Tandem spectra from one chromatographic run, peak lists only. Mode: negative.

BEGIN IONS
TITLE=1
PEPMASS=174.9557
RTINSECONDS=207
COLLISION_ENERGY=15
75.9132 27
86.9764 100
102.9719 44
129.9570 37
134.0625 27
149.9974 53
END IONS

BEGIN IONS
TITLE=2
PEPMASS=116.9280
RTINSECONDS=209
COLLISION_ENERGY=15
99.9239 100
END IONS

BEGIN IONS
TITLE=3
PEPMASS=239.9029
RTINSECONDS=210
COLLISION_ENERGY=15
102.9719 13
130.9653 62
150.9143 100
150.9195 17
152.9126 19
160.8931 20
162.8905 11
199.0713 11
203.8666 11
205.1631 16
213.0088 13
220.8611 14
224.8647 24
END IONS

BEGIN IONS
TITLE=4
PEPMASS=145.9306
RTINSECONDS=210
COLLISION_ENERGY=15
145.8893 100
END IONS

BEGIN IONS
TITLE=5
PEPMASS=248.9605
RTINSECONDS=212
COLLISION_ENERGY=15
62.0008 17
96.9582 14
112.9854 16
121.0287 17
123.8868 21
136.9231 16
158.8893 12
159.8906 22
160.9921 39
167.8619 14
173.9233 14
189.2107 100
198.1435 13
217.1432 24
222.9759 37
222.9902 12
231.1707 21
232.7538 17
232.8300 17
234.8476 17
244.8023 12
247.1320 27
END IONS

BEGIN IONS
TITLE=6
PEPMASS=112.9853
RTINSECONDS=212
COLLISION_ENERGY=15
99.9252 100
END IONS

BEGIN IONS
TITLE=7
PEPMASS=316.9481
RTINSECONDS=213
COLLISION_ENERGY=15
112.9854 13
119.0495 54
121.0308 64
121.1518 12
135.0463 59
136.9254 9
149.9859 8
156.9415 20
175.0658 14
180.9724 11
182.0715 8
186.9649 21
189.0182 11
204.9832 8
209.8748 10
210.8844 11
228.8953 15
230.8963 8
241.0884 100
244.8844 8
273.0378 14
274.8125 23
280.0617 10
283.8433 11
END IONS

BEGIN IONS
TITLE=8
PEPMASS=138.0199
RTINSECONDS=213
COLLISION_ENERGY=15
108.0195 55
108.0233 100
138.0203 57
END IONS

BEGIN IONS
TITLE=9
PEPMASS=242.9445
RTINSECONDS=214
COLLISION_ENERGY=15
114.9693 51
136.9363 100
147.8931 31
148.9648 23
164.8956 29
174.9545 21
200.8817 45
200.9974 20
207.8587 24
224.8600 27
227.8593 24
238.9966 25
END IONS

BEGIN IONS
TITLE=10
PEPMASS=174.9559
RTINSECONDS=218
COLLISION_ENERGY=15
54.8459 68
79.6668 54
94.2011 54
128.8045 100
END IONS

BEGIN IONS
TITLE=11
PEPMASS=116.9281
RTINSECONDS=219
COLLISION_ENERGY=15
92.0264 42
99.9256 100
100.9257 30
101.9320 43
116.9298 48
END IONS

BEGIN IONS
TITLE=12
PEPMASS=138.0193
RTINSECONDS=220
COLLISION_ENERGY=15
75.9994 50
78.9274 71
94.0072 100
108.0995 50
132.0706 47
END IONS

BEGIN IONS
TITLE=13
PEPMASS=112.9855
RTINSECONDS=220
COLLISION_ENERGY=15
52.3151 100
END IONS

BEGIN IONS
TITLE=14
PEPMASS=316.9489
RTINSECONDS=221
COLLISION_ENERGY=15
65.0371 3
67.0168 8
91.0559 6
112.9849 6
116.9266 3
119.0500 65
119.1282 6
121.0291 88
121.0340 13
121.1266 4
135.0448 69
147.0435 8
156.0604 6
165.0883 6
181.0488 6
191.8624 4
208.8662 7
209.8654 3
210.8829 3
226.8792 6
226.8993 5
227.8847 3
228.8875 4
228.8948 8
241.0874 100
269.8789 5
273.9435 3
295.9896 3
299.7657 4
303.3734 6
END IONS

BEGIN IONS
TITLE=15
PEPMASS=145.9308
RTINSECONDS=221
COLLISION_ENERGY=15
86.0519 100
END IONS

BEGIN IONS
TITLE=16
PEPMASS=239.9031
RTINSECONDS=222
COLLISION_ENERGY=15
76.9717 24
84.9603 21
130.9668 100
131.8982 21
133.9025 36
148.9001 62
148.9217 61
149.9092 39
150.9134 38
162.0517 34
162.8932 39
174.9588 34
220.8309 27
222.8605 25
224.8643 40
225.8659 36
END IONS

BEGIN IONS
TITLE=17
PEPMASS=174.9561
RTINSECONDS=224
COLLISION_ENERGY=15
86.9751 68
103.9741 52
130.9659 100
159.8923 55
END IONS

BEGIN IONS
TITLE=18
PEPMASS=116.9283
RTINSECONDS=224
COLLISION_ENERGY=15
57.7977 15
63.6910 26
99.9258 100
END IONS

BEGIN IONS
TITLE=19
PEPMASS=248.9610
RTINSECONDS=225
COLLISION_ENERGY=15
112.9853 100
143.9529 67
160.8998 50
176.9246 97
223.9688 63
END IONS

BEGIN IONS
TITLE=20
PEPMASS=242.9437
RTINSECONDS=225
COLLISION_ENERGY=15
86.9772 40
127.9796 34
128.9537 69
148.9018 50
156.8903 76
207.8580 100
208.8670 55
222.8696 34
227.8563 24
END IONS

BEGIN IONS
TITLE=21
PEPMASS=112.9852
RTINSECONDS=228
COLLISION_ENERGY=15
64.3722 67
78.9550 87
92.9851 41
95.7959 59
99.9244 67
102.3782 100
END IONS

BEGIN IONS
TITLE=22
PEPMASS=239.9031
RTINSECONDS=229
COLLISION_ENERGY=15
102.9720 100
120.8927 41
126.8367 31
130.9733 33
131.9081 29
132.9041 69
134.9034 37
136.9355 26
148.8990 48
150.8931 41
150.9065 26
150.9146 91
160.8893 28
161.8956 28
194.9000 35
203.8644 50
205.8604 57
214.0470 33
221.8595 39
222.8629 31
225.1152 44
END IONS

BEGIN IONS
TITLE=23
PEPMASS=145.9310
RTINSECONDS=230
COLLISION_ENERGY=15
85.4160 95
100.9295 100
END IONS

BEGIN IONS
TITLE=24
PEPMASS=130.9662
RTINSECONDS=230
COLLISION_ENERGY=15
86.4602 58
92.0266 100
END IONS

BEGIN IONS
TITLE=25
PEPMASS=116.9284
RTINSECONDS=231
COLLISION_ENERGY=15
58.0367 40
62.0573 55
65.9586 28
81.9268 28
90.9504 73
94.0008 37
99.9225 68
99.9262 100
101.9261 32
END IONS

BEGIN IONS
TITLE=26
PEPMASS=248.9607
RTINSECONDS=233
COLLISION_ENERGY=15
184.8706 100
186.8889 83
210.8651 89
END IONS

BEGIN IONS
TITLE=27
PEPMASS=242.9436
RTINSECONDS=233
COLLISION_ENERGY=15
78.9570 45
86.9764 90
112.0280 50
130.9650 100
147.8961 31
148.9350 29
150.9173 55
155.0272 38
156.8908 27
158.9276 31
199.8139 32
207.8594 32
208.8636 89
208.8699 74
210.1594 29
225.8625 85
226.8783 53
END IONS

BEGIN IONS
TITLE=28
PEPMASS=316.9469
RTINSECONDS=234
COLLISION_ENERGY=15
116.9283 43
121.0291 28
121.0340 30
128.0364 20
145.0614 49
180.9079 19
184.9063 49
208.8636 82
209.8709 100
227.8806 59
228.8853 47
230.8874 34
241.0880 18
251.1442 57
299.7383 47
END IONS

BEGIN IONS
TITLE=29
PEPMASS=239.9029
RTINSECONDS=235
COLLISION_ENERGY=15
74.0072 23
77.0376 100
84.9613 18
86.1183 27
125.1356 19
129.0927 35
130.0935 19
130.9633 27
132.9048 33
148.9016 22
150.1689 28
150.9129 71
160.8902 16
172.8916 69
175.0021 17
185.0387 51
197.9382 15
202.9214 69
204.9066 24
205.1364 24
207.8615 22
222.8661 42
224.8549 38
END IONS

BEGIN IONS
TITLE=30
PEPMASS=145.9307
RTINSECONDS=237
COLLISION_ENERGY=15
63.5650 100
END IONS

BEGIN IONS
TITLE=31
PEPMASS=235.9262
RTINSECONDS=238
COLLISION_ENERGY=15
101.9396 100
148.1666 50
149.9102 30
171.1379 34
208.9529 54
220.8601 38
221.8602 30
END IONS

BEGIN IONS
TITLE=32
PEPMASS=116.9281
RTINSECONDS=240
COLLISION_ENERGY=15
99.9253 100
112.0443 76
116.9270 39
END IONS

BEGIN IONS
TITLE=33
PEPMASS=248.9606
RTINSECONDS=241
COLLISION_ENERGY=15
107.0518 48
117.9285 84
132.9272 100
135.0281 77
184.8995 81
END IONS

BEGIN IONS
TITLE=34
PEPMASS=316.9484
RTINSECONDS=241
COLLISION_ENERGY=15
78.9594 35
112.9839 78
112.9899 17
130.9674 39
136.8959 39
147.8923 47
162.9292 35
202.8878 26
203.0349 33
206.8938 56
208.8686 100
210.8844 54
212.8849 40
214.0129 26
226.8775 93
227.8867 54
228.8899 77
241.0923 46
249.0241 28
262.0709 26
271.2345 49
END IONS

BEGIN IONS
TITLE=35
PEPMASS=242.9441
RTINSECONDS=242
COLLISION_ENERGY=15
99.9260 43
103.0185 41
121.0519 30
130.9675 100
156.8930 26
174.9559 20
200.8800 27
207.8583 26
208.8663 59
209.8572 23
209.8632 66
225.1483 26
END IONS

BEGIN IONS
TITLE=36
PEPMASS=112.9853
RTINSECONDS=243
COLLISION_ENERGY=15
60.0628 100
67.0742 50
70.1001 68
95.9836 75
99.9244 93
109.9181 85
END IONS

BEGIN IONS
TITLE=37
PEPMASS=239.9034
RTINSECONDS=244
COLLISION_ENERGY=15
76.9679 27
86.9751 39
95.0498 27
102.9698 56
111.0833 51
118.9649 35
132.9044 20
146.9583 100
149.9092 35
150.9173 25
151.9169 57
152.9127 21
161.8958 20
162.8956 20
170.0023 67
170.9967 35
173.1184 41
174.9560 41
204.8246 20
205.8636 19
210.2361 33
222.8598 35
224.0638 51
224.8616 64
225.8331 35
END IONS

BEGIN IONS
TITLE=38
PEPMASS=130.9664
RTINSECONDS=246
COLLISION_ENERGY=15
70.5027 100
END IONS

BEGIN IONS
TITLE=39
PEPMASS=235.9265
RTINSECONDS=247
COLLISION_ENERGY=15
101.9413 92
102.9454 59
111.0811 45
116.9523 92
131.9061 49
143.8869 53
146.9375 63
148.9128 49
149.9066 40
153.0926 39
162.1637 57
171.1025 45
216.8655 39
219.8548 39
220.8589 100
END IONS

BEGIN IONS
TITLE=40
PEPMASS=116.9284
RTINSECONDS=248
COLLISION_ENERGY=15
99.9257 100
100.9236 29
101.0224 39
101.9298 27
END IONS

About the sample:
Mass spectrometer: Waters SYNAPT G2-S
